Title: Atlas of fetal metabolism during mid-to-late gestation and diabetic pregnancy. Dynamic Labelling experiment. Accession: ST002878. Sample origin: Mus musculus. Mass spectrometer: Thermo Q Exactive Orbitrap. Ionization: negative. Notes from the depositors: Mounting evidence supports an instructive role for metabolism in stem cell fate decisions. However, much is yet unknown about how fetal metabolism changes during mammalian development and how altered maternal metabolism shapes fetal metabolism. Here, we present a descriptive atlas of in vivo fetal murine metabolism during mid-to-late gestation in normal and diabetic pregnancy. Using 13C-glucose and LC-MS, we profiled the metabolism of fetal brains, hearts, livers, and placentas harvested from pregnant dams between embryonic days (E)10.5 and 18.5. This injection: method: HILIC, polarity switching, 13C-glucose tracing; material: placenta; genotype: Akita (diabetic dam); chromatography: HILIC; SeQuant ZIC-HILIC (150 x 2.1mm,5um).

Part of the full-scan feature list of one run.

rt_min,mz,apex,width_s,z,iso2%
22.90,83.0236,1.1e6,177,-,-
22.90,166.9559,8.9e5,23,-,-
22.90,184.9666,8.6e5,40,1,-
22.90,96.9868,7.7e5,20,-,-
22.90,612.7939,6.5e5,20,1,-
22.90,148.0502,5.1e5,193,1,-
22.90,506.8299,5.0e5,75,1,-
22.90,134.0345,4.7e5,177,-,-
22.90,367.8804,4.6e5,20,1,-
22.90,98.0233,3.9e5,180,-,-
22.90,136.0501,3.8e5,206,-,-
22.90,718.7582,3.6e5,20,-,-
22.90,91.0287,3.6e5,228,-,-
22.90,105.0444,3.5e5,257,-,-
22.90,107.0236,3.4e5,160,-,-
22.90,202.9513,2.8e5,17,-,-
22.90,111.0185,2.7e5,141,-,-
22.90,130.0396,2.7e5,257,-,-
22.90,86.0233,2.6e5,144,-,-
22.90,632.7901,2.6e5,20,-,-
22.90,145.0506,2.6e5,274,-,-
22.90,121.0392,2.5e5,180,1,-
22.90,108.0189,2.5e5,164,-,-
22.90,150.0658,2.3e5,183,-,-
22.90,82.0284,2.1e5,193,-,-
22.95,228.9308,1.3e7,30,1,1
22.95,94.9792,7.1e6,99,-,-
22.95,334.8950,4.6e6,30,1,2
22.95,294.9025,3.7e6,30,1,2
22.95,106.0396,2.4e6,287,1,2
22.95,268.9235,2.4e6,20,1,-
22.95,277.9237,1.2e6,216,1,-
22.95,312.9132,1.2e6,37,1,2
22.95,171.9590,9.0e5,222,-,-
22.95,132.0552,6.2e5,336,1,-
22.95,237.9311,6.1e5,256,-,-
22.95,107.0349,4.7e5,372,-,-
22.95,145.9820,3.6e5,68,-,-
22.95,194.9045,3.0e5,13,-,-
22.95,120.0552,2.8e5,287,-,-
23.02,283.2633,6.3e6,14,1,-
23.02,255.2320,5.5e6,14,1,-
23.02,166.0529,4.7e6,13,-,-
23.02,76.9686,4.6e6,14,-,-
23.02,325.1831,2.7e6,14,1,4
23.02,311.1676,1.8e6,14,-,-
23.02,172.9565,1.1e6,14,-,-
23.02,235.1202,1.1e6,14,1,-
23.02,95.9787,1.0e6,14,1,-
23.02,134.9716,1.0e6,14,-,-
23.02,154.9459,8.8e5,14,-,-
23.02,339.1985,8.4e5,10,-,-
23.02,96.9760,7.1e5,14,-,-
23.02,154.9583,5.8e5,17,-,-
23.02,254.9181,4.0e5,17,-,-
23.02,281.2476,3.2e5,10,-,-
23.02,250.9466,3.2e5,10,-,-
23.02,312.0101,3.1e5,20,-,-
23.02,156.9535,3.0e5,14,-,-
23.02,194.9510,2.8e5,17,-,-
23.02,297.1519,2.2e5,14,-,-
23.07,135.9436,1.8e6,14,-,-
23.07,137.9390,6.9e5,14,-,-
23.07,206.0456,3.1e5,30,-,-
23.07,136.9414,2.8e5,14,-,-
23.12,336.3260,4.0e5,10,1,-
23.12,205.1585,2.3e5,10,-,-
23.93,135.9436,7.0e5,86,-,-
24.21,94.9792,2.1e6,28,-,-
24.33,166.0530,2.0e6,34,-,-
24.50,94.9792,1.9e6,30,-,-
25.01,94.9792,1.8e6,24,-,-
26.61,94.9792,1.3e6,81,-,-
27.40,166.0530,2.5e6,163,-,-
